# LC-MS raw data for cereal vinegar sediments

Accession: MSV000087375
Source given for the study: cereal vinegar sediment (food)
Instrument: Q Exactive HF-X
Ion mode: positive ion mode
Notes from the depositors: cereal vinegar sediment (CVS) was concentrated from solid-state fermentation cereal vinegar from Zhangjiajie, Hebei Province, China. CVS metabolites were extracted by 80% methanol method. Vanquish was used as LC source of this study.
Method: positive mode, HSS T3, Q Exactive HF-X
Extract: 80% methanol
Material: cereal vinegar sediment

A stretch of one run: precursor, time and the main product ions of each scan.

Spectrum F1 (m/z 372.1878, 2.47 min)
372.1871 100
70.0659 46
169.0977 29
199.1082 24
204.0986 22
354.1761 18
258.1091 17
354.1208 16
227.1035 16
147.0766 15
128.0712 13
130.0502 13
97.0290 12
355.1602 11

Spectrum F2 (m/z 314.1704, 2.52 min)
296.0750 100
224.0536 14
278.0645 7
297.0779 7
152.0323 5
185.0426 3
314.1709 3
296.1078 3
234.0744 2
70.0659 2

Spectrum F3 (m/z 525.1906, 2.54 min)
419.1173 100
234.0985 31
216.0867 25
129.0159 10
261.1083 7
345.1304 7
70.0659 6
361.1696 6
456.0400 6
307.1239 5
489.1732 5
507.1805 5
428.1737 5
144.0655 5

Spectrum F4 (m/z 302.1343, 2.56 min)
302.1325 100
70.0659 91
140.0710 37
155.0819 15
72.0815 10
122.0605 10
284.1150 10
128.0711 10
138.0917 9
284.1497 9
125.0476 9
126.0555 7
97.0290 6
256.1303 6

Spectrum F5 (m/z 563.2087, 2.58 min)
563.2104 100
401.1544 11
383.1473 9
97.0287 9
73.0292 8
81.0341 7
314.8875 6
238.0691 6
320.7265 6
70.0660 6
205.0295 5

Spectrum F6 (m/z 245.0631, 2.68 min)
70.0659 100
197.0925 11
227.1030 9
179.0819 8
209.0925 5
191.0818 5
134.0452 4
84.0451 4
163.0870 3
148.0608 2
161.0713 2

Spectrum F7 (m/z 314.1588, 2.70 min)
296.0746 100
224.0536 15
314.1606 8
218.1181 7
278.0640 7
297.0778 7
278.1398 6
152.0323 4
278.0907 4
176.1076 4
185.0424 3
296.1523 3
260.1283 3
152.0536 2

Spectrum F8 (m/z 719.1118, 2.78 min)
428.0186 100
441.0827 68
410.0075 25
300.0398 19
369.0617 18
531.1144 13
348.0604 9
330.0511 9
312.0403 7
258.0287 7
423.0703 6
513.1013 5
446.0281 4
297.0420 3

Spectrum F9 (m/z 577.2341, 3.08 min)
319.1624 100
204.0985 54
577.2374 15
116.0710 5
302.1335 4
274.1404 3
184.0717 3
70.0655 3
559.2344 3
317.1455 3
186.0879 2
289.1500 2

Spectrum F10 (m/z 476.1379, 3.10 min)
476.1358 100
458.1266 43
278.0631 16
296.0733 11
314.0845 10
275.0742 8
347.0952 8
386.1074 7
224.0551 5
203.0514 3
52.9027 3
52.9054 2
278.0938 2
85.0289 2

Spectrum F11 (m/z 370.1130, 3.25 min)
370.1179 100
168.0775 51
256.1296 49
268.0002 49
206.0819 49
156.0777 48
97.0292 46
352.0231 46
208.0617 44
85.0291 42
352.1524 38
110.0720 38
81.0342 37
84.0450 36

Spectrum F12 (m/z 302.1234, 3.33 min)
128.0712 100
140.0711 80
170.0815 68
70.0659 64
256.1281 50
284.1145 46
169.1339 29
122.0605 29
256.0815 26
124.0397 25
152.0708 23
140.0349 21
254.1226 21
284.0754 19

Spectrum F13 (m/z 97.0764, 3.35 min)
97.0767 100
70.0659 10
69.0343 8
71.0135 1

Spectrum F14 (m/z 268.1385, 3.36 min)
222.0768 100
176.0712 13
60.0452 10
223.0804 6
250.1139 5
70.0659 5
121.0765 4
151.0960 3
209.0926 2
232.1003 2
110.0717 2
156.0773 2
150.0915 2
250.1456 2

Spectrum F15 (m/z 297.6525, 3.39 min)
97.0291 100
86.0972 100
127.0397 91
70.0659 86
279.0987 86
180.1024 80
85.0293 76
280.1212 76
153.0415 76
279.1357 73
69.0343 73
81.0343 73
242.9995 72
90.0559 63

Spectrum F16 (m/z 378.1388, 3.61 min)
378.1389 100
360.1652 15
132.1028 14
360.1271 14
86.0973 13
72.0816 12
117.0551 11
130.0506 11
97.0291 11
332.1343 11
342.1551 10
137.0600 10
216.0873 9
314.1260 8

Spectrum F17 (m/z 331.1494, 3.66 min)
170.0817 100
226.0717 77
130.0504 54
152.0710 54
88.0764 22
313.1415 21
134.0607 20
85.0291 19
97.0291 18
180.0660 17
125.0603 13
127.0400 10
70.0659 8
295.1297 7

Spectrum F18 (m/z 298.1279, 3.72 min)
280.1188 100
298.1318 69
136.0761 30
148.0761 22
281.1183 8
160.0760 8
137.0461 7
127.0392 7
97.0290 6
262.1101 5
81.0341 5
84.0451 5
121.0654 5
86.0973 5

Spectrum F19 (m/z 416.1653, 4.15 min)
290.1357 100
284.1007 14
416.1706 12
380.1469 5
398.1530 5
152.0572 4
204.0981 4
272.1229 4
266.0889 3
352.1493 2
70.0657 2
318.1136 2
270.1079 2

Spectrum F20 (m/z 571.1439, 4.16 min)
325.1398 100
307.0604 67
217.0289 58
247.0396 53
259.0393 48
229.0296 44
289.0505 43
295.0022 35
199.0184 32
235.0395 30
157.0081 30
175.0180 27
169.0072 26
211.0197 26

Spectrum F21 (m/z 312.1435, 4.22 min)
111.0446 100
264.1449 19
192.0660 16
294.1361 16
70.0660 15
81.0344 14
167.0706 13
202.1071 12
198.1128 9
83.0499 9
258.1346 7
280.1042 7
150.0775 6
294.1007 6

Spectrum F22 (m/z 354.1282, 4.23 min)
225.1354 100
354.1267 29
110.0719 28
207.1253 8
285.0179 7
336.1658 6
144.1020 6
251.1031 5
179.0811 5
259.0912 5
225.0869 5
88.0399 5
270.1334 5
96.0449 5

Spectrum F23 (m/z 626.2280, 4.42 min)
344.1351 100
362.1447 49
326.1241 39
626.2289 10
182.0816 10
308.1145 10
248.0806 9
230.0708 7
249.0841 7
276.1444 7
319.1560 6
254.1002 6
242.0708 5
320.1564 5

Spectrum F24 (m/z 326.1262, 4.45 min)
309.1100 100
249.0877 51
291.0987 45
281.1220 19
279.0986 16
235.0722 12
154.0867 9
273.0877 7
265.0830 6
263.1042 5
310.1130 5
219.0769 4
166.0598 4
231.0784 4

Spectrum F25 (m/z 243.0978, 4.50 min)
181.1058 100
163.0953 44
180.1024 13
225.0961 8
162.0918 6
114.0555 5
122.0688 3
115.0589 3
153.0746 3
130.0503 3
182.1081 2
97.0292 2
135.1002 2

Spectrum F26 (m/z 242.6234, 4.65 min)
180.1023 100
162.0918 45
181.1059 11
114.0555 8
224.0924 6
163.0954 5
121.0654 5
152.0709 4
134.0969 3

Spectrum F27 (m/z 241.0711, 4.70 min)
180.1023 100
162.0918 42
114.0556 7
224.0925 7
121.0654 4
152.0710 3
134.0968 3
84.0452 2

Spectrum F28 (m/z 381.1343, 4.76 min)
297.1457 100
86.0972 39
289.0513 25
345.1686 24
327.1572 16
219.1342 16
230.1397 14
231.1345 12
229.0300 11
184.0608 11
164.1071 11
217.0290 9
363.1543 8
157.0078 8

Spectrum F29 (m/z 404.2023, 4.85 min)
162.0918 100
114.0555 76
180.1024 57
242.1030 35
224.0917 12
338.1709 9
386.1439 8
177.0553 7
206.0813 6
221.1285 6
86.0973 5
147.0770 4
111.0448 4
97.0293 4

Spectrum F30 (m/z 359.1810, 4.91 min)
164.1076 100
311.1613 95
359.1800 77
212.1289 61
196.1337 59
342.1650 58
227.1398 45
70.0660 44
198.0767 39
188.0925 31
72.0816 30
194.1182 30
341.1788 26
293.1509 24
